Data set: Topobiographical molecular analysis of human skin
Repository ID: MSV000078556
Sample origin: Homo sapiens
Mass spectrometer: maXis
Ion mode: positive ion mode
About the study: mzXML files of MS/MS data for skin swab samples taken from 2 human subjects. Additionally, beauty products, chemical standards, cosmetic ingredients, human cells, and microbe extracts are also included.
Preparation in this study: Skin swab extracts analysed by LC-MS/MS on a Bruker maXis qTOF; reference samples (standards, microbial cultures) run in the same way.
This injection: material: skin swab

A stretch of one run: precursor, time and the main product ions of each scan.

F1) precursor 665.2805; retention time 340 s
mz,intensity
351.121,100
352.125,40
337.108,31
353.119,14
351.218,13
338.109,13
366.135,11
663.396,10
105.032,10
334.212,9
207.132,9
323.192,9
337.192,9
410.281,9
411.268,9
496.347,8
532.436,8
599.949,8

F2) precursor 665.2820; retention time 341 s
mz,intensity
351.119,100
337.105,61
352.125,22
338.108,10
141.122,7
149.061,7
199.129,6
250.178,6
613.303,6
663.431,6
125.094,6
377.066,6
385.232,6
428.090,6
167.109,5
193.098,5
223.036,5
391.208,5

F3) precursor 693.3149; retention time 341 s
mz,intensity
351.120,100
365.134,73
352.125,34
366.138,18
367.142,13
368.223,9
257.997,9
247.118,8
358.197,8
433.290,8
544.506,8
165.094,8
179.962,8
261.972,8
285.101,8
342.172,8
163.070,8
555.843,8

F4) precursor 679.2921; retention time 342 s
mz,intensity
365.137,100
337.104,57
351.123,35
366.139,22
338.106,13
352.122,11
223.131,8
353.134,7
263.158,6
322.249,6
185.131,5
212.025,5
455.227,5
169.107,5
419.108,5
642.251,5
647.290,5
189.159,4

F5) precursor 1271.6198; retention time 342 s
mz,intensity
1151.493,100
1091.460,69
1211.516,44
971.422,41
1031.441,41
911.408,40
1152.490,38
1268.571,38
1212.505,36
1214.503,30
972.434,29
649.351,26
1213.535,26
187.121,24
125.061,22
611.247,22
1092.479,22
1186.501,21

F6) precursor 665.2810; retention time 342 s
mz,intensity
337.105,100
351.120,89
338.109,36
352.122,25
353.132,7
663.311,5
629.461,5
435.229,5
647.553,5
452.098,4
205.130,4
341.275,4
91.053,4
116.072,4
333.199,4
410.652,4
662.504,4
156.095,4

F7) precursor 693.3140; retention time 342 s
mz,intensity
365.137,100
351.120,68
366.138,30
352.121,18
337.106,15
367.142,11
367.097,11
336.221,8
570.556,8
125.057,7
156.145,7
393.047,7
609.739,7
155.113,7
351.224,7
483.308,7
270.191,7
301.096,7

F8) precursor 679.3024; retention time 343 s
mz,intensity
365.135,100
351.120,59
337.103,58
366.138,30
352.132,17
338.106,11
367.135,11
365.227,7
153.091,6
501.245,6
353.198,5
375.204,5
265.145,5
353.224,5
439.329,5
450.691,5
518.743,5
141.111,5

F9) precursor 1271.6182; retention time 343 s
mz,intensity
1211.505,100
1152.492,85
911.397,69
1151.484,66
971.421,58
1032.447,55
1091.467,51
1212.511,51
1267.587,51
207.113,47
209.125,42
1092.476,40
589.316,39
1268.587,39
289.153,38
330.200,37
851.370,36
1093.480,36

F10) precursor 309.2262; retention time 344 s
mz,intensity
193.122,100
123.042,15
194.127,14
249.150,8
273.178,7
291.195,7
293.205,6
105.072,6
95.050,5
118.084,5
95.086,5
210.153,5
307.150,5
108.025,4
121.067,4
257.193,4
133.103,4
174.142,4

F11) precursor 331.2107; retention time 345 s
mz,intensity
149.060,100
105.033,29
150.063,13
223.063,5
267.937,4
173.007,4
312.192,4
125.039,4
145.054,4
309.682,4
106.037,3
132.122,3
289.155,3

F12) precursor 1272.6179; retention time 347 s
mz,intensity
1211.507,100
1091.470,61
971.426,57
911.409,52
1212.514,52
1152.497,47
257.145,41
333.180,37
1151.498,37
1269.568,33
791.372,32
529.273,30
1032.443,29
590.330,26
970.288,26
1031.444,26
1092.474,26
1153.496,26

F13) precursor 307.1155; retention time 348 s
mz,intensity
291.196,100
163.074,72
263.199,27
165.091,17
180.114,17
245.193,16
171.100,16
193.117,16
105.036,15
164.079,14
292.204,14
153.093,14
109.101,11
143.111,11
155.113,11
135.084,10
166.077,10
198.137,10

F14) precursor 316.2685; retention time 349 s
mz,intensity
149.059,100
105.034,52
150.064,14
213.943,6
286.187,6
111.116,6
145.051,5
218.052,5
267.030,5
281.087,5
286.076,5
111.078,5
201.115,5
241.042,5
266.150,5
211.215,5
295.177,5
106.048,4

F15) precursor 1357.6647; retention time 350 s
mz,intensity
1297.555,100
1237.520,84
1298.558,71
1299.545,59
1177.505,51
1057.473,42
1178.501,41
1117.491,38
937.404,33
1239.515,33
1179.510,33
1238.526,32
1058.461,29
181.100,28
998.447,27
316.174,24
997.454,24
1353.614,24

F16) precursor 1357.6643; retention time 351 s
mz,intensity
1298.529,100
1237.524,97
1297.544,89
1238.526,80
1177.504,71
1119.470,45
143.082,44
205.122,44
1353.614,41
435.272,39
938.410,37
221.133,36
1299.551,36
1057.451,32
179.088,30
1178.494,30
1240.563,30
555.297,29

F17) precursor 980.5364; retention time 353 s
mz,intensity
903.425,100
197.134,66
198.134,53
565.258,52
145.100,48
105.067,47
143.086,46
195.115,46
181.099,45
119.085,44
117.070,42
904.419,38
363.232,36
505.264,36
483.275,34
192.149,33
603.315,33
625.301,33

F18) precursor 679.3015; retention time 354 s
mz,intensity
337.104,100
365.135,60
338.109,23
366.138,19
335.189,7
677.341,5
337.196,5
317.177,3
339.109,3
149.056,3
444.092,2
367.139,2
381.194,2
336.192,2
209.039,2
179.038,2
531.317,2
105.036,2

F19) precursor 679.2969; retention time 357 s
mz,intensity
337.105,100
365.136,65
338.108,21
366.140,13
367.141,4
339.109,4
333.205,1
390.194,1
265.174,1
441.707,1
496.754,1
477.720,1
106.039,1
337.172,1
677.402,1
189.126,1
206.114,1
221.139,1

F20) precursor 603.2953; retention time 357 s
mz,intensity
365.135,100
261.109,72
366.138,20
262.113,11
441.352,11
124.078,9
224.142,9
391.181,9
109.104,8
316.673,8
175.045,8
388.170,8
427.117,8
249.157,7
319.205,7
130.998,7
191.070,7
231.945,7

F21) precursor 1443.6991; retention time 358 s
mz,intensity
1383.580,100
1324.573,71
1323.557,70
1203.505,54
1203.558,40
1384.572,36
259.145,32
1263.552,30
351.208,27
1023.456,26
462.290,23
522.307,23
761.412,23
1385.581,23
1264.540,23
529.334,22
642.361,21
1439.659,21

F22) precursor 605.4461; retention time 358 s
mz,intensity
365.135,100
366.138,47
261.110,34
233.191,19
337.102,19
597.389,17
295.219,15
587.382,15
338.114,14
603.404,14
596.897,13
191.097,12
323.736,12
345.734,12
369.166,12
597.930,12
528.297,11
262.114,11

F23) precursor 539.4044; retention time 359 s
mz,intensity
530.852,100
531.857,89
531.352,86
147.081,56
533.325,51
510.001,47
533.829,47
133.083,42
518.998,41
474.792,39
143.102,36
510.035,35
531.823,33
533.379,31
267.179,30
537.323,30
367.758,30
476.704,30

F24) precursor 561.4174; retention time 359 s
mz,intensity
552.867,100
553.866,42
133.085,33
233.189,31
553.366,29
261.110,26
555.346,26
223.140,22
272.017,21
303.239,21
500.275,21
519.028,20
497.840,19
552.922,19
147.077,18
403.239,18
107.089,18
144.076,18

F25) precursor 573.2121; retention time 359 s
mz,intensity
337.106,100
261.112,57
365.139,54
193.089,27
195.094,26
149.060,22
255.165,22
481.495,21
531.193,21
342.104,21
343.104,20
348.227,19
221.139,18
518.827,18
553.376,18
177.111,17
347.133,17
138.036,16

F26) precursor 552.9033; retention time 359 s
mz,intensity
149.060,100
341.102,63
193.087,36
496.800,14
105.034,12
337.110,11
150.064,11
233.187,10
194.088,10
342.107,10
550.333,9
519.304,7
499.817,7
551.196,6
105.072,5
486.798,5
529.471,5
547.856,5

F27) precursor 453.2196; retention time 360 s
mz,intensity
177.115,100
277.214,84
309.188,71
389.718,69
389.218,58
391.190,58
233.192,55
165.090,48
266.163,48
124.083,47
209.123,45
232.129,45
102.071,44
284.149,44
325.695,44
445.782,44
326.203,42
407.202,42

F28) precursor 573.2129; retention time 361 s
mz,intensity
365.134,100
337.105,60
338.108,32
150.063,23
261.109,23
366.135,22
565.802,15
149.058,13
386.151,13
570.423,13
127.113,12
275.112,12
289.131,12
133.082,12
281.157,12
283.767,12
311.974,12
319.190,12

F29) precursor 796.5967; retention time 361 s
mz,intensity
779.517,100
233.190,69
133.084,53
353.219,48
303.234,35
780.520,30
309.199,25
670.424,25
468.306,24
258.159,22
278.227,22
636.329,22
121.102,21
135.082,21
199.129,21
351.082,21
452.178,21
767.304,21

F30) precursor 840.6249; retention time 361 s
mz,intensity
133.087,100
159.118,73
824.540,72
121.064,68
147.082,52
823.547,52
231.138,47
165.100,45
685.891,45
101.980,43
233.193,43
837.805,43
95.048,42
193.128,42
124.089,40
131.066,40
203.105,40
219.119,40
